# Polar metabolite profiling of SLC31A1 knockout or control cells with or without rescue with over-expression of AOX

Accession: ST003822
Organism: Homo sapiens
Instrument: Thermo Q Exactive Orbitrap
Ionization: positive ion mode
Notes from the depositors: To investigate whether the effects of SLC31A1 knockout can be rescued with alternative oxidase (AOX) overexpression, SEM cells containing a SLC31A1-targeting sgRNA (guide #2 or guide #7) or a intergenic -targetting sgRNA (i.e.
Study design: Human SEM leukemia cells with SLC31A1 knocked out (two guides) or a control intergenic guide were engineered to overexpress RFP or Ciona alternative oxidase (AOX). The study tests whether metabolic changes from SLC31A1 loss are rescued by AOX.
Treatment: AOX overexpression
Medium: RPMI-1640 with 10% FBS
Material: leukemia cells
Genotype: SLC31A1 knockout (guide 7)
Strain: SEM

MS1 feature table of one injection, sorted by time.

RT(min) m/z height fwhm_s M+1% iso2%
7.87 326.088 2.3e5 15 - -
7.87 258.061 2.0e5 55 - -
7.87 430.090 1.9e5 58 - -
7.87 194.117 1.9e5 109 - -
7.87 384.091 8.2e4 18 - -
7.87 121.040 7.5e4 10 - -
7.87 205.082 5.3e4 30 - -
7.87 349.086 5.1e4 13 - -
7.90 173.056 3.8e5 70 - -
7.90 216.050 3.2e5 13 - -
7.90 149.027 3.0e5 12 - -
7.90 331.043 2.7e5 12 - -
7.90 292.113 2.7e5 6 - -
7.90 362.107 2.2e5 45 - -
7.90 354.082 2.1e5 13 - -
7.90 362.085 1.7e5 18 - -
7.90 139.039 1.3e5 34 - -
7.90 500.105 1.3e5 13 - -
7.90 148.097 1.2e5 36 - -
7.90 178.123 1.1e5 28 - -
7.90 188.055 1.1e5 45 - -
7.90 154.044 1.0e5 16 - -
7.90 325.092 8.8e4 9 - -
7.90 330.047 7.0e4 6 - -
7.90 760.576 6.7e4 75 - -
7.90 281.106 6.6e4 36 - -
7.90 171.040 6.3e4 12 - -
7.90 232.101 5.7e4 10 - -
7.90 376.133 5.6e4 27 - -
7.90 311.108 5.6e4 12 - -
7.92 385.127 2.8e5 16 30 -
7.92 390.113 2.6e5 16 - -
7.92 167.034 2.2e5 34 - -
7.92 233.085 2.2e5 30 - -
7.92 160.024 1.8e5 39 - -
7.92 400.123 1.5e5 10 - -
7.92 403.097 1.4e5 42 - -
7.92 178.035 1.4e5 49 - -
7.92 297.097 1.2e5 15 - -
7.92 502.121 1.1e5 12 - -
7.92 264.107 1.0e5 39 - -
7.92 319.022 9.8e4 16 - -
7.92 264.088 7.5e4 31 - -
7.92 332.062 6.4e4 6 - -
7.92 346.112 6.2e4 48 - -
7.95 192.043 3.7e5 22 - -
7.95 192.041 3.4e5 24 - -
7.95 471.112 1.7e5 10 - -
7.95 302.052 1.3e5 10 - -
7.95 271.092 1.2e5 27 - -
7.95 192.121 1.1e5 15 - -
7.95 194.085 1.1e5 97 - -
7.95 370.133 9.1e4 36 - -
7.95 140.071 8.9e4 19 - -
7.95 359.107 8.9e4 49 - -
7.95 374.107 8.2e4 87 - -
7.95 305.001 8.2e4 12 - -
7.95 322.112 6.5e4 49 - -
7.97 810.127 3.3e5 13 - -
7.97 363.091 3.1e5 24 - -
7.97 172.061 2.5e5 42 - -
7.97 295.084 2.1e5 34 - -
7.97 213.098 1.8e5 103 - -
7.97 196.060 1.7e5 36 - -
7.97 245.076 1.5e5 52 - -
7.97 192.039 1.5e5 22 - -
7.97 377.117 1.3e5 36 - -
7.97 140.011 1.2e5 10 - -
7.97 554.131 1.1e5 22 - -
7.97 335.096 1.1e5 51 - -
7.97 325.030 1.0e5 7 - -
7.97 582.127 1.0e5 25 - -
7.97 199.071 9.7e4 39 - -
7.97 181.061 7.9e4 13 - -
7.97 221.085 7.4e4 55 - -
7.97 308.097 7.2e4 51 - -
7.97 180.087 7.1e4 27 - -
7.97 168.069 5.7e4 67 - -
8.00 178.071 3.8e5 36 - -
8.00 173.021 3.7e5 13 - -
8.00 340.046 3.6e5 9 - -
8.00 260.076 2.8e5 46 - -
8.00 98.984 2.4e5 10 - -
8.00 336.052 2.2e5 9 - -
8.00 446.052 2.2e5 9 - -
8.00 160.060 2.0e5 37 - -
8.00 444.055 1.9e5 9 - -
8.00 179.041 1.7e5 7 - -
8.00 494.150 1.6e5 15 - -
8.00 342.043 1.6e5 7 - -
8.00 413.062 1.5e5 9 - -
8.00 285.013 1.4e5 7 - -
8.00 214.091 1.3e5 58 - -
8.00 707.070 1.3e5 9 - -
8.00 602.155 1.2e5 28 - -
8.00 501.053 1.2e5 6 - -
8.00 721.049 9.3e4 6 - -
8.00 352.123 9.1e4 73 - -
8.00 140.034 8.0e4 42 - -
8.00 393.049 7.8e4 6 - -
8.00 391.052 7.7e4 6 - -
8.02 719.053 2.8e5 9 - -
8.02 566.132 2.7e5 19 26 -
8.02 185.044 2.0e5 30 - -
8.02 344.089 1.7e5 9 - -
8.02 499.056 1.6e5 7 - -
8.02 177.043 1.6e5 7 - -
8.02 227.103 1.5e5 33 - -
8.02 285.046 1.4e5 7 - -
8.02 448.049 1.2e5 7 - -
8.02 245.113 1.1e5 25 - -
8.02 497.059 1.1e5 6 - -
8.02 413.047 9.3e4 16 - -
8.02 168.077 8.0e4 19 - -
8.02 368.117 7.2e4 33 - -
8.02 159.186 6.0e4 83 - -
8.02 335.076 6.0e4 15 - -
8.05 210.061 3.1e5 28 - -
8.05 218.066 2.8e5 31 - -
8.05 90.055 2.6e5 16 - -
8.05 304.065 2.4e5 19 - -
8.05 208.045 2.3e5 70 - -
8.05 315.080 2.3e5 18 - -
8.05 208.081 1.8e5 40 - -
8.05 214.032 1.8e5 28 - -
8.05 233.066 1.6e5 36 - -
8.05 336.072 1.5e5 22 - -
8.05 206.066 1.4e5 64 - -
8.05 193.047 1.4e5 21 - -
8.05 287.075 1.2e5 18 - -
8.05 129.066 7.6e4 33 - -
8.05 158.045 7.3e4 36 - -
8.05 498.108 7.1e4 13 - -
8.05 544.151 6.5e4 10 - -
8.05 162.040 5.7e4 27 - -
8.07 142.050 2.1e5 37 - -
8.07 246.061 1.9e5 46 - -
8.07 174.076 1.8e5 61 - -
8.07 147.029 1.7e5 15 - -
8.07 811.130 8.8e4 15 - -
8.07 144.029 8.0e4 69 - -
8.07 399.087 8.0e4 24 - -
8.07 290.055 7.5e4 18 - -
8.07 129.018 7.2e4 7 - -
8.07 169.061 7.1e4 21 - -
8.07 572.143 7.0e4 27 - -
8.07 405.112 6.7e4 21 - -
8.10 291.051 3.2e5 16 - -
8.10 308.077 2.0e5 15 - -
8.10 410.072 1.8e5 15 - -
8.10 124.039 1.2e5 48 - -
8.10 259.092 1.1e5 34 - -
8.10 329.086 9.3e4 84 - -
8.10 355.063 6.9e4 24 - -
8.10 379.133 6.3e4 20 - -
8.12 333.080 1.6e5 24 - -
8.12 313.033 1.4e5 22 - -
8.12 482.094 1.4e5 12 - -
8.12 152.071 6.0e4 15 - -
8.12 234.061 5.0e4 18 - -
8.15 106.086 1.7e5 36 - -
8.15 192.122 7.3e4 7 - -
8.15 212.055 5.3e4 15 - -
8.15 281.105 4.5e4 12 - -
8.17 216.087 2.7e5 25 - -
8.17 264.071 1.3e5 33 - -
8.17 279.090 8.0e4 45 - -
8.17 317.085 7.4e4 69 - -
8.17 338.071 5.8e4 13 - -
8.17 356.117 5.5e4 11 - -
8.20 238.092 3.3e5 21 - -
8.20 666.129 2.7e5 14 27 -
8.20 232.043 2.6e5 25 - -
8.20 263.087 2.2e5 21 - -
8.20 273.058 1.6e5 21 - -
8.20 303.068 1.5e5 30 - -
8.20 146.081 1.3e5 106 - -
8.20 123.989 1.3e5 17 - -
8.20 242.066 1.2e5 31 - -
8.20 170.045 9.1e4 33 - -
8.20 157.050 8.1e4 27 - -
8.20 285.071 7.5e4 72 - -
8.20 251.051 6.6e4 21 - -
8.20 141.018 5.0e4 14 - -
8.22 302.097 1.9e5 14 - -
8.22 366.138 1.7e5 60 - -
8.22 203.056 1.4e5 34 - -
8.22 176.055 1.3e5 33 - -
8.22 387.089 1.1e5 45 - -
8.22 248.095 8.7e4 11 - -
8.22 429.062 7.2e4 18 - -
8.22 516.119 7.2e4 18 - -
8.22 118.050 5.5e4 15 - -
8.25 317.047 9.5e4 18 - -
8.25 361.074 9.1e4 57 - -
8.25 386.128 8.5e4 17 - -
8.25 331.064 7.9e4 23 - -
8.25 322.105 7.3e4 8 - -
8.25 318.117 5.7e4 18 - -
8.25 372.091 5.2e4 23 - -
8.25 286.113 5.0e4 9 - -
8.25 449.089 4.6e4 22 - -
8.27 213.087 1.9e5 51 - -
8.27 314.084 1.1e5 14 - -
8.27 472.239 6.3e4 9 - -
8.27 363.031 5.9e4 14 - -
8.30 347.057 3.2e5 23 - -
8.30 398.127 1.8e5 91 - -
8.30 143.045 8.6e4 42 - -
8.30 236.150 7.5e4 9 - -
8.30 354.102 7.4e4 25 - -
8.30 294.118 6.9e4 15 - -
8.30 389.069 6.2e4 21 - -
8.30 340.086 4.4e4 11 - -
8.32 231.047 2.3e5 9 - -
8.32 288.069 1.7e5 33 - -
8.32 183.076 1.6e5 21 - -
8.32 228.050 9.5e4 20 - -
8.32 267.119 7.5e4 24 - -
8.32 261.072 7.4e4 28 - -
8.32 140.126 7.0e4 31 - -
8.32 346.123 5.0e4 6 - -
8.35 584.144 1.3e5 14 - -
8.35 349.123 9.3e4 27 - -
8.35 225.048 7.1e4 14 - -
8.35 127.050 5.8e4 28 - -
8.35 300.070 5.3e4 17 - -
8.35 157.061 4.1e4 15 - -
8.37 163.075 5.1e4 22 - -
8.40 332.095 3.1e5 15 - -
8.40 197.056 1.8e5 15 - -
8.40 333.059 1.7e5 15 - -
8.40 431.057 1.2e5 14 - -
8.40 595.112 1.1e5 18 - -
8.40 628.130 7.9e4 19 - -
8.40 412.144 7.8e4 12 - -
8.40 187.108 6.5e4 10 - -
8.40 395.106 6.1e4 15 - -
8.40 195.076 5.6e4 20 - -
8.40 84.064 4.5e4 12 - -
8.42 196.073 2.2e5 24 - -
8.42 512.160 1.6e5 13 - -
8.42 191.103 1.0e5 12 - -
8.42 416.139 7.9e4 9 - -
8.42 530.171 7.0e4 9 - -
8.42 199.060 6.1e4 18 - -
8.42 430.134 5.8e4 12 - -
8.42 429.140 4.9e4 12 - -
8.45 292.102 3.1e5 25 - -
8.45 328.103 1.7e5 15 - -
8.45 124.073 1.1e5 13 - -
8.45 556.147 1.1e5 22 - -
8.45 88.112 1.0e5 18 - -
8.45 175.090 6.0e4 15 - -
8.45 136.022 4.9e4 17 - -
8.47 363.069 3.5e5 12 - -
8.47 196.064 1.4e5 12 - -
8.47 460.146 1.1e5 6 - -
8.47 293.010 8.8e4 13 - -
8.47 362.073 8.4e4 10 - -
8.47 165.051 6.1e4 25 - -
8.47 343.043 5.9e4 16 - -
8.47 357.118 5.4e4 7 - -
8.47 528.155 5.0e4 10 - -
8.50 358.114 2.8e5 12 - -
8.50 524.161 2.2e5 13 - -
8.50 211.019 8.2e4 13 - -
8.50 218.114 7.8e4 18 - -
8.50 356.098 7.5e4 13 - -
8.50 379.043 6.6e4 10 - -
8.50 385.051 6.2e4 6 - -
8.50 449.068 5.5e4 12 - -
8.50 157.134 4.9e4 13 - -
8.52 176.092 2.6e5 12 - -
8.52 568.148 1.8e5 10 - -
8.52 424.144 1.6e5 10 - -
8.52 157.074 1.1e5 16 - -
8.52 510.145 1.0e5 10 - -
8.52 193.090 9.0e4 16 - -
8.52 461.358 7.5e4 39 - -
8.52 322.123 7.4e4 6 - -
8.52 332.062 6.4e4 12 - -
8.52 117.076 6.2e4 13 - -
8.52 409.096 6.0e4 13 - -
8.52 152.071 4.7e4 15 - -
8.55 394.132 1.6e5 15 - -
8.55 368.117 8.5e4 33 - -
8.55 401.212 8.2e4 18 - -
8.55 540.156 7.9e4 15 - -
8.55 542.172 7.5e4 13 - -
8.55 332.146 7.2e4 15 - -
8.55 306.099 7.2e4 12 - -
8.55 167.092 5.9e4 9 - -
8.55 313.143 5.8e4 25 - -
8.55 208.154 5.8e4 18 - -
8.57 164.091 3.0e5 21 16 -
8.57 175.072 2.4e5 10 - -
8.57 304.113 1.6e5 19 - -
8.57 165.081 9.7e4 18 - -
8.57 154.044 7.3e4 31 - -
8.57 159.186 7.1e4 33 - -
8.57 505.118 5.8e4 18 - -
8.60 294.109 2.5e5 12 - -
8.60 463.088 1.8e5 19 - -
8.60 133.074 1.8e5 12 - -
8.60 123.040 1.7e5 30 - -
8.60 375.197 1.1e5 13 - -
8.60 143.154 8.9e4 43 - -
8.60 421.334 8.2e4 31 - -
8.60 290.134 7.9e4 13 - -
8.60 288.055 7.8e4 15 - -
8.60 120.044 6.6e4 7 - -
8.60 158.165 5.9e4 9 - -
8.60 72.081 4.3e4 9 - -
8.62 251.124 3.6e5 12 - -
8.62 280.091 3.4e5 7 - -
8.62 122.096 1.4e5 133 - -
8.62 526.140 1.3e5 9 - -
8.62 688.107 1.2e5 7 - -
8.62 365.070 1.1e5 22 - -
8.62 86.096 8.9e4 9 - -
8.62 161.165 6.8e4 25 - -
8.62 371.040 6.2e4 12 - -
8.62 202.180 4.9e4 21 - -
8.65 259.107 2.5e5 16 - -
8.65 164.067 2.0e5 33 - -
8.65 132.072 1.6e5 13 - -
8.65 205.118 9.7e4 33 - -
8.65 432.142 9.0e4 7 - -
8.65 115.123 6.8e4 24 - -
8.65 256.104 6.0e4 6 - -
8.70 373.053 3.6e5 10 - -
8.70 430.107 3.1e5 21 - -
8.70 405.099 2.2e5 40 - -
8.70 480.114 2.0e5 16 - -
8.70 258.091 1.8e5 16 - -
8.70 442.128 1.7e5 6 - -
8.70 258.221 1.5e5 13 - -
8.70 297.057 1.2e5 7 - -
8.70 450.104 1.2e5 18 - -
8.70 389.028 1.2e5 10 - -
8.70 372.057 1.1e5 7 - -
8.70 367.037 1.1e5 16 - -
8.70 131.082 9.3e4 9 - -
8.72 296.097 3.8e5 37 - -
8.72 319.062 3.5e5 38 - -
8.72 333.064 2.4e5 34 - -
8.72 315.069 2.1e5 16 - -
8.72 351.071 1.7e5 7 - -
8.72 108.011 1.5e5 15 - -
8.72 126.017 1.4e5 7 - -
8.72 396.112 1.4e5 27 - -
8.72 295.084 1.3e5 16 - -
8.72 146.045 1.3e5 37 - -
8.72 562.103 1.1e5 15 - -
8.72 367.101 1.0e5 6 - -
8.72 377.070 9.7e4 34 - -
8.72 359.058 9.6e4 39 - -
8.72 257.066 8.7e4 16 - -
8.72 309.226 8.5e4 40 - -
8.72 231.048 7.1e4 9 - -
8.72 386.128 6.6e4 18 - -
8.74 501.066 3.0e5 10 - -
8.74 773.069 3.0e5 9 - -
8.74 398.031 2.7e5 12 - -
8.74 264.071 2.2e5 18 - -
8.74 284.097 2.0e5 16 - -
8.74 307.065 1.9e5 22 - -
8.74 285.058 1.8e5 18 - -
8.74 156.029 1.8e5 16 - -
8.74 143.048 1.8e5 15 - -
8.74 279.070 1.7e5 22 - -
8.74 98.983 1.5e5 24 - -
8.74 335.014 1.4e5 18 - -
8.74 424.107 1.4e5 22 - -
8.74 626.076 1.2e5 9 - -
8.74 365.106 1.2e5 50 - -
8.74 552.101 1.1e5 15 - -
8.74 267.118 1.0e5 44 - -
8.74 320.096 9.6e4 83 - -
8.74 276.090 8.2e4 12 - -
8.74 155.034 7.8e4 12 - -
8.74 177.160 7.1e4 42 - -
8.74 344.096 6.0e4 18 - -
8.77 379.086 3.5e5 24 - -
8.77 148.004 3.4e5 18 - -
8.77 292.113 3.4e5 13 - -
8.77 523.047 2.2e5 12 - -
8.77 314.107 2.0e5 36 - -
8.77 333.106 1.8e5 40 - -
8.77 376.050 1.7e5 7 - -
8.77 173.092 1.4e5 12 - -
8.77 180.087 1.1e5 12 - -
8.77 273.071 1.1e5 27 - -
8.77 205.082 1.0e5 16 - -
8.77 183.029 9.7e4 15 - -
8.77 201.051 9.5e4 12 - -
8.77 159.076 8.6e4 24 - -
8.77 337.030 7.8e4 13 - -
8.79 394.077 2.8e5 27 - -
